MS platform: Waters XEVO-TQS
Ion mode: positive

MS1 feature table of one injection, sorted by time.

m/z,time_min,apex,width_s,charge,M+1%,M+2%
339.111,1.69,7.4e6,44,-,-,-
347.048,1.69,7.3e6,16,-,-,-
358.633,1.69,7.2e6,32,-,-,-
386.091,1.69,7.2e6,22,-,-,-
338.791,1.69,7.2e6,19,-,-,-
386.155,1.69,7.2e6,16,-,-,-
281.187,1.69,6.9e6,32,-,-,-
359.081,1.69,6.9e6,44,-,-,-
374.954,1.69,6.8e6,47,-,-,-
264.865,1.69,6.7e6,19,-,-,-
385.195,1.69,5.6e6,51,-,-,-
358.505,1.69,5.5e6,22,-,-,-
311.653,1.74,9.5e6,16,-,-,-
312.293,1.74,8.3e6,16,-,-,-
137.239,1.74,8.1e6,38,-,-,-
358.697,1.74,7.1e6,47,-,-,-
136.599,1.74,6.7e6,22,-,-,-
402.156,1.74,6.6e6,16,-,-,-
268.962,1.74,6.3e6,30,-,-,-
268.513,1.95,2.2e6,23,-,-,-
123.030,2.02,4.1e6,17,-,-,-
252.704,2.18,2.8e6,26,-,-,-
269.538,2.23,5.4e6,39,-,-,-
180.186,2.23,2.9e6,26,-,-,-
180.058,2.29,2.1e6,16,-,-,-
179.802,2.29,2.1e6,19,-,-,-
162.009,2.34,9.4e6,28,-,-,-
161.881,2.34,9.3e6,44,-,-,-
161.753,2.34,9.2e6,22,-,-,-
161.689,2.34,9.1e6,58,-,-,-
162.073,2.34,8.9e6,45,-,-,-
161.945,2.34,8.4e6,28,-,-,-
161.561,2.34,8.0e6,25,-,-,-
162.137,2.34,7.2e6,52,-,-,-
162.201,2.34,6.7e6,25,-,-,-
161.497,2.34,5.6e6,44,-,-,-
163.801,2.34,5.4e6,58,-,-,-
163.673,2.34,4.8e6,71,-,-,-
163.609,2.34,4.7e6,58,-,-,-
163.545,2.34,2.8e6,30,-,-,-
